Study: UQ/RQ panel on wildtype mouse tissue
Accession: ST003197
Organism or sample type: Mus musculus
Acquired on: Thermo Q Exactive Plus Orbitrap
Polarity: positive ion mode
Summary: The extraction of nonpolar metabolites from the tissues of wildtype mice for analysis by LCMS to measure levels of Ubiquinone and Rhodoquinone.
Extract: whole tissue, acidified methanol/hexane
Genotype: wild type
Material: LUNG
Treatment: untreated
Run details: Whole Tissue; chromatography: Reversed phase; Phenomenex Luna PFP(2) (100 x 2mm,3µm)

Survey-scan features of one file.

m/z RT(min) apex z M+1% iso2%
647.473 7.26 3.8e4 - - -
839.660 7.26 3.8e4 - - -
802.610 7.26 3.6e4 - - -
688.398 7.26 3.5e4 - - -
845.626 7.26 3.5e4 - - -
955.743 7.26 3.3e4 - - -
723.477 7.26 3.2e4 - - -
788.599 7.26 2.7e4 - - -
957.709 7.26 2.6e4 - - -
675.491 7.26 2.6e4 - - -
851.569 7.26 2.4e4 - - -
798.672 7.26 2.3e4 - - -
949.758 7.27 5.2e4 1 61 -
809.539 7.27 2.4e4 - - -
621.430 7.28 6.8e4 - - -
679.462 7.28 5.4e4 - - -
901.680 7.28 3.5e4 1 55 -
856.646 7.28 3.2e4 - - -
947.743 7.28 3.0e4 - - -
616.623 7.28 3.0e4 - - -
737.476 7.28 2.9e4 - - -
751.498 7.28 2.6e4 - - -
888.763 7.28 2.6e4 - - -
787.439 7.28 2.5e4 - - -
975.759 7.28 2.5e4 1 67 -
818.596 7.28 2.3e4 - - -
631.641 7.29 6.6e4 - - -
677.471 7.29 5.1e4 - - -
861.642 7.29 4.8e4 - - -
929.687 7.29 3.8e4 - - -
796.537 7.29 3.8e4 1 70 -
837.572 7.29 3.6e4 - - -
786.598 7.29 2.3e4 - - -
903.821 7.31 6.2e4 - - -
743.420 7.31 3.5e4 - - -
965.732 7.31 3.3e4 - - -
926.751 7.33 5.9e4 - - -
888.748 7.33 3.3e4 - - -
827.601 7.33 3.0e4 - - -
737.486 7.33 2.8e4 - - -
904.848 7.33 2.7e4 - - -
995.671 7.33 2.5e4 1 61 -
665.459 7.34 6.6e4 - - -
914.730 7.34 6.3e4 - - -
701.411 7.34 3.8e4 - - -
952.688 7.34 3.8e4 - - -
932.677 7.34 3.7e4 - - -
803.612 7.34 3.7e4 - - -
942.748 7.34 3.7e4 - - -
651.454 7.34 3.3e4 - - -
623.379 7.34 3.2e4 - - -
652.449 7.34 3.1e4 1 63 -
829.623 7.34 3.1e4 - - -
969.720 7.34 2.9e4 - - -
878.827 7.34 2.7e4 - - -
961.725 7.34 2.7e4 - - -
903.655 7.34 2.7e4 - - -
862.639 7.34 2.6e4 - - -
646.621 7.34 2.5e4 - - -
758.593 7.34 2.4e4 - - -
787.464 7.34 2.4e4 - - -
975.742 7.34 2.3e4 - - -
743.434 7.35 3.9e4 - - -
906.661 7.35 3.7e4 - - -
901.724 7.35 3.2e4 - - -
966.735 7.35 2.6e4 - - -
908.783 7.39 6.0e4 - - -
916.720 7.39 3.7e4 - - -
759.581 7.39 3.3e4 - - -
675.491 7.39 2.6e4 - - -
927.713 7.41 6.3e4 - - -
813.616 7.41 4.4e4 - - -
701.412 7.41 3.7e4 - - -
811.580 7.41 3.2e4 - - -
817.592 7.41 3.1e4 - - -
723.480 7.41 2.7e4 - - -
833.570 7.41 2.6e4 - - -
709.504 7.42 6.3e4 - - -
671.465 7.42 2.5e4 - - -
850.794 7.43 6.0e4 1 58 11
930.701 7.43 2.6e4 - - -
621.439 7.44 6.4e4 - - -
623.375 7.44 2.5e4 - - -
612.357 7.44 2.3e4 - - -
951.679 7.45 6.4e4 - - -
666.459 7.45 3.2e4 - - -
644.497 7.45 3.0e4 - - -
765.515 7.45 2.3e4 - - -
761.594 7.46 3.0e4 - - -
861.612 7.46 2.9e4 - - -
633.445 7.46 2.6e4 - - -
902.675 7.48 3.0e4 - - -
949.668 7.49 4.4e4 - - -
926.701 7.49 4.1e4 - - -
811.576 7.49 3.1e4 - - -
916.706 7.49 3.1e4 - - -
888.747 7.52 2.6e4 - - -
901.694 7.53 3.8e4 - - -
881.630 7.54 5.8e4 - - -
882.648 7.54 5.3e4 - - -
837.573 7.54 4.6e4 - - -
839.664 7.54 3.8e4 - - -
833.559 7.54 3.4e4 - - -
846.625 7.54 3.1e4 - - -
648.460 7.54 2.8e4 - - -
959.716 7.54 2.4e4 - - -
965.708 7.56 2.8e4 - - -
925.713 7.58 6.3e4 - - -
929.702 7.58 5.0e4 - - -
861.639 7.58 4.2e4 - - -
840.685 7.58 4.2e4 - - -
743.422 7.58 3.4e4 - - -
901.681 7.58 3.1e4 - - -
855.602 7.58 3.0e4 - - -
705.501 7.58 2.8e4 1 41 -
761.596 7.58 2.5e4 - - -
961.715 7.58 2.5e4 - - -
810.547 7.58 2.5e4 - - -
903.592 7.58 2.4e4 - - -
772.530 7.58 2.3e4 - - -
947.740 7.59 3.3e4 - - -
830.639 7.59 2.6e4 - - -
926.694 7.61 4.3e4 - - -
855.627 7.61 3.5e4 - - -
673.492 7.61 2.8e4 - - -
798.676 7.61 2.3e4 - - -
789.530 7.61 2.3e4 - - -
675.503 7.62 2.5e4 - - -
751.500 7.62 2.5e4 - - -
977.697 7.62 2.4e4 - - -
648.472 7.62 2.3e4 - - -
679.466 7.65 3.2e4 - - -
942.723 7.65 3.1e4 - - -
787.598 7.65 3.1e4 - - -
786.605 7.65 2.4e4 - - -
888.752 7.65 2.3e4 - - -
899.719 7.66 5.2e4 - - -
638.610 7.66 4.5e4 - - -
743.434 7.66 4.3e4 - - -
901.681 7.66 4.1e4 - - -
842.693 7.66 4.0e4 - - -
926.706 7.66 4.0e4 - - -
626.584 7.66 3.8e4 - - -
944.719 7.66 3.6e4 - - -
954.721 7.66 3.4e4 - - -
900.676 7.66 3.4e4 - - -
673.489 7.66 2.9e4 - - -
916.686 7.66 2.9e4 - - -
838.611 7.66 2.8e4 - - -
666.641 7.66 2.7e4 1 48 -
645.443 7.66 2.5e4 - - -
609.355 7.66 2.4e4 - - -
831.637 7.66 2.4e4 - - -
751.490 7.66 2.4e4 - - -
745.524 7.66 2.3e4 - - -
851.565 7.66 2.3e4 - - -
972.749 7.66 2.3e4 - - -
665.461 7.67 6.6e4 - - -
861.610 7.68 4.0e4 - - -
679.450 7.68 3.9e4 - - -
829.624 7.68 3.7e4 - - -
906.654 7.68 3.7e4 - - -
785.583 7.68 3.6e4 - - -
952.687 7.68 3.4e4 - - -
811.589 7.68 3.2e4 - - -
755.560 7.68 3.0e4 1 61 -
862.638 7.68 2.8e4 - - -
815.533 7.68 2.5e4 - - -
890.642 7.68 2.5e4 - - -
786.612 7.68 2.3e4 - - -
924.746 7.69 4.7e4 - - -
856.638 7.69 2.9e4 - - -
748.532 7.71 3.5e4 - - -
733.555 7.71 2.3e4 - - -
701.397 7.72 3.5e4 - - -
644.371 7.72 3.1e4 - - -
773.556 7.79 3.3e4 - - -
833.438 7.79 2.3e4 - - -
856.640 7.81 2.9e4 - - -
965.721 7.81 2.4e4 - - -
825.579 7.81 2.3e4 - - -
750.520 7.81 2.3e4 - - -
621.440 7.82 5.8e4 - - -
968.658 7.82 2.6e4 - - -
827.612 7.82 2.5e4 - - -
951.676 7.83 5.4e4 - - -
955.731 7.83 2.5e4 - - -
688.518 7.83 2.4e4 - - -
947.732 7.84 3.2e4 - - -
621.426 7.85 5.2e4 - - -
671.469 7.85 2.4e4 - - -
861.611 7.87 2.9e4 - - -
839.652 7.88 3.5e4 - - -
847.630 7.88 3.1e4 - - -
615.591 7.89 5.4e4 - - -
770.623 7.89 3.8e4 - - -
677.474 7.90 3.4e4 - - -
743.419 7.90 3.4e4 - - -
942.718 7.90 2.8e4 - - -
688.397 7.90 2.4e4 - - -
